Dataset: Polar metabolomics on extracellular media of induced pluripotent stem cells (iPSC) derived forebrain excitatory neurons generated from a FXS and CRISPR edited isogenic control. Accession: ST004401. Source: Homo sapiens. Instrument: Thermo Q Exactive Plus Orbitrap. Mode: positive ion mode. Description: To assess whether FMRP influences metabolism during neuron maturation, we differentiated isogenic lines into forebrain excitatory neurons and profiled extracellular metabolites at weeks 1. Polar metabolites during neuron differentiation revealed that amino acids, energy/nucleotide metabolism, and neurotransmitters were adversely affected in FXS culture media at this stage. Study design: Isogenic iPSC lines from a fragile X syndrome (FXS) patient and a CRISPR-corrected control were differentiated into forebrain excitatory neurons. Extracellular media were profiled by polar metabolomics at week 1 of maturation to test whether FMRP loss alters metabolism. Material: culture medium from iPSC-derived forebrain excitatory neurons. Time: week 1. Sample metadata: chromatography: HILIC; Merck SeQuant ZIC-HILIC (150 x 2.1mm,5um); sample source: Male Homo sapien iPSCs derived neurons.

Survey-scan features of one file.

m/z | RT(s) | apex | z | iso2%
465.165 | 360 | 1.1e5 | - | -
122.097 | 360 | 1.0e5 | - | -
231.113 | 360 | 8.1e4 | - | -
130.065 | 362 | 4.2e5 | - | -
302.114 | 362 | 2.7e5 | - | -
143.073 | 362 | 2.5e5 | - | -
279.059 | 362 | 2.3e5 | - | -
781.248 | 362 | 2.2e5 | - | -
136.022 | 362 | 1.4e5 | - | -
170.118 | 362 | 9.8e4 | - | -
108.069 | 362 | 8.0e4 | - | -
298.154 | 362 | 7.1e4 | - | -
521.169 | 363 | 4.0e5 | 1 | -
205.087 | 363 | 3.1e5 | - | -
160.076 | 363 | 2.4e5 | - | -
205.105 | 363 | 2.2e5 | - | -
202.180 | 363 | 2.0e5 | - | -
179.064 | 363 | 1.5e5 | - | -
244.129 | 363 | 1.3e5 | - | -
133.084 | 363 | 1.2e5 | - | -
200.184 | 363 | 1.2e5 | - | -
409.187 | 363 | 1.0e5 | - | -
195.088 | 363 | 8.9e4 | - | -
514.312 | 363 | 8.6e4 | - | -
487.147 | 363 | 8.5e4 | - | -
146.118 | 363 | 7.6e4 | - | -
227.079 | 365 | 3.9e5 | - | -
172.116 | 365 | 3.2e5 | - | -
406.167 | 365 | 1.9e5 | - | -
543.150 | 365 | 1.9e5 | - | -
540.219 | 365 | 1.9e5 | - | -
221.092 | 365 | 1.6e5 | - | -
166.053 | 365 | 1.0e5 | - | -
218.102 | 365 | 1.0e5 | - | -
428.149 | 365 | 8.9e4 | - | -
163.112 | 365 | 7.2e4 | - | -
245.150 | 365 | 5.9e4 | - | -
367.150 | 366 | 2.7e5 | 1 | -
74.061 | 366 | 2.2e5 | - | -
201.087 | 366 | 1.6e5 | - | -
214.099 | 366 | 1.6e5 | - | -
156.991 | 366 | 1.5e5 | - | -
148.043 | 366 | 1.4e5 | - | -
369.216 | 366 | 1.2e5 | - | -
142.086 | 366 | 1.2e5 | - | -
365.207 | 366 | 1.2e5 | - | -
170.081 | 366 | 8.0e4 | - | -
210.112 | 366 | 7.7e4 | - | -
175.144 | 366 | 7.4e4 | - | -
96.045 | 366 | 6.7e4 | - | -
193.108 | 366 | 6.5e4 | - | -
73.077 | 368 | 5.0e5 | - | -
249.061 | 368 | 3.7e5 | - | -
100.112 | 368 | 3.5e5 | - | -
86.061 | 368 | 3.0e5 | - | -
137.082 | 368 | 1.8e5 | - | -
418.112 | 368 | 1.8e5 | - | -
754.237 | 368 | 1.2e5 | - | -
389.131 | 368 | 1.2e5 | - | -
250.093 | 368 | 9.6e4 | - | -
168.113 | 368 | 6.8e4 | - | -
178.086 | 368 | 6.5e4 | - | -
168.066 | 368 | 5.8e4 | - | -
100.051 | 368 | 4.9e4 | - | -
140.107 | 368 | 4.2e4 | - | -
121.040 | 369 | 4.8e5 | - | -
494.157 | 369 | 1.9e5 | - | -
235.075 | 369 | 1.8e5 | - | -
148.097 | 369 | 1.7e5 | - | -
141.102 | 369 | 1.7e5 | - | -
126.066 | 369 | 1.6e5 | - | -
145.076 | 369 | 1.3e5 | - | -
154.097 | 369 | 1.2e5 | - | -
101.071 | 369 | 1.1e5 | - | -
208.133 | 369 | 9.2e4 | - | -
200.128 | 369 | 9.0e4 | - | -
124.041 | 369 | 8.7e4 | - | -
179.154 | 369 | 8.6e4 | - | -
185.107 | 369 | 7.6e4 | - | -
179.118 | 369 | 6.9e4 | - | -
318.079 | 369 | 4.3e4 | - | -
111.092 | 370 | 4.5e5 | - | -
149.023 | 370 | 2.6e5 | - | -
125.108 | 370 | 2.0e5 | - | -
151.098 | 370 | 1.6e5 | - | -
93.045 | 370 | 1.4e5 | - | -
140.047 | 370 | 1.1e5 | - | -
87.056 | 370 | 1.0e5 | - | -
169.134 | 370 | 9.8e4 | - | -
196.097 | 370 | 9.2e4 | - | -
187.116 | 370 | 8.9e4 | - | -
180.102 | 370 | 8.8e4 | - | -
255.101 | 370 | 7.4e4 | - | -
171.092 | 370 | 6.9e4 | - | -
97.040 | 370 | 6.7e4 | - | -
116.107 | 370 | 6.7e4 | - | -
175.098 | 370 | 6.7e4 | - | -
103.087 | 370 | 5.6e4 | - | -
244.118 | 370 | 5.6e4 | - | -
180.138 | 370 | 4.0e4 | - | -
97.076 | 372 | 4.6e5 | - | -
168.077 | 372 | 1.3e5 | - | -
163.098 | 372 | 1.3e5 | - | -
513.208 | 372 | 1.2e5 | - | -
99.092 | 372 | 1.2e5 | - | -
133.076 | 372 | 1.1e5 | - | -
210.134 | 372 | 8.9e4 | - | -
114.111 | 372 | 8.7e4 | - | -
170.096 | 372 | 8.4e4 | - | -
167.093 | 372 | 7.8e4 | - | -
428.275 | 372 | 7.3e4 | - | -
167.118 | 372 | 7.3e4 | - | -
158.081 | 372 | 7.0e4 | - | -
157.061 | 372 | 6.3e4 | - | -
251.069 | 372 | 5.3e4 | - | -
240.142 | 372 | 4.9e4 | - | -
153.066 | 372 | 4.9e4 | - | -
154.123 | 372 | 4.8e4 | - | -
173.100 | 372 | 4.5e4 | - | -
172.152 | 373 | 2.3e5 | - | -
184.072 | 373 | 1.3e5 | - | -
203.082 | 373 | 1.2e5 | - | -
117.103 | 373 | 1.1e5 | - | -
105.074 | 373 | 7.8e4 | - | -
212.128 | 373 | 7.7e4 | - | -
232.040 | 373 | 7.1e4 | - | -
167.154 | 373 | 5.7e4 | - | -
157.076 | 375 | 3.3e5 | - | -
266.074 | 375 | 3.2e5 | - | -
183.092 | 375 | 3.0e5 | - | -
193.134 | 375 | 2.4e5 | - | -
146.980 | 375 | 2.0e5 | - | -
143.082 | 375 | 1.8e5 | - | -
175.087 | 375 | 1.7e5 | - | -
244.092 | 375 | 1.7e5 | - | -
168.149 | 375 | 1.6e5 | - | -
138.066 | 375 | 1.2e5 | - | -
160.097 | 375 | 1.2e5 | - | -
220.133 | 375 | 1.2e5 | - | -
226.107 | 375 | 9.8e4 | - | -
161.096 | 375 | 8.4e4 | - | -
215.081 | 375 | 8.1e4 | - | -
114.128 | 375 | 6.0e4 | - | -
240.170 | 375 | 5.8e4 | - | -
351.206 | 375 | 4.4e4 | - | -
160.060 | 376 | 2.0e5 | - | -
277.199 | 376 | 1.9e5 | - | -
330.061 | 376 | 1.8e5 | - | -
173.071 | 376 | 1.7e5 | - | -
186.124 | 376 | 1.3e5 | - | -
150.077 | 376 | 1.1e5 | - | -
149.082 | 376 | 1.0e5 | - | -
222.112 | 376 | 7.5e4 | - | -
477.162 | 376 | 6.6e4 | - | -
158.986 | 376 | 5.9e4 | - | -
142.097 | 376 | 5.7e4 | - | -
100.040 | 376 | 5.2e4 | - | -
235.090 | 376 | 4.6e4 | - | -
108.056 | 376 | 4.5e4 | - | -
236.124 | 376 | 4.2e4 | - | -
85.077 | 378 | 1.3e5 | - | -
216.066 | 378 | 1.3e5 | - | -
114.055 | 378 | 1.1e5 | - | -
405.199 | 378 | 1.0e5 | - | -
169.097 | 378 | 9.1e4 | - | -
174.055 | 378 | 4.7e4 | - | -
166.134 | 378 | 4.4e4 | - | -
174.112 | 378 | 4.4e4 | - | -
219.080 | 378 | 4.2e4 | - | -
329.064 | 379 | 1.9e5 | - | -
125.082 | 379 | 1.3e5 | - | -
141.051 | 379 | 1.0e5 | - | -
231.098 | 379 | 5.1e4 | - | -
416.373 | 379 | 4.7e4 | - | -
128.954 | 381 | 3.5e5 | - | -
131.086 | 381 | 3.1e5 | - | -
123.055 | 381 | 3.1e5 | - | -
190.051 | 381 | 2.4e5 | - | -
141.066 | 381 | 1.6e5 | - | -
241.154 | 381 | 1.2e5 | - | -
131.061 | 381 | 8.9e4 | - | -
217.061 | 381 | 7.1e4 | - | -
212.033 | 381 | 6.8e4 | - | -
133.101 | 381 | 4.8e4 | - | -
176.092 | 382 | 4.7e5 | - | -
144.982 | 382 | 3.9e5 | - | -
294.599 | 382 | 2.2e5 | - | -
199.087 | 382 | 2.0e5 | - | -
129.066 | 382 | 1.3e5 | - | -
139.087 | 382 | 1.3e5 | - | -
252.048 | 382 | 1.0e5 | - | -
134.071 | 382 | 9.7e4 | - | -
331.059 | 382 | 8.4e4 | - | -
213.066 | 382 | 7.3e4 | - | -
149.071 | 382 | 7.0e4 | - | -
131.082 | 382 | 5.9e4 | - | -
112.112 | 382 | 4.2e4 | - | -
180.113 | 382 | 4.2e4 | - | -
130.086 | 383 | 5.3e5 | 1 | -
162.112 | 383 | 3.5e5 | - | -
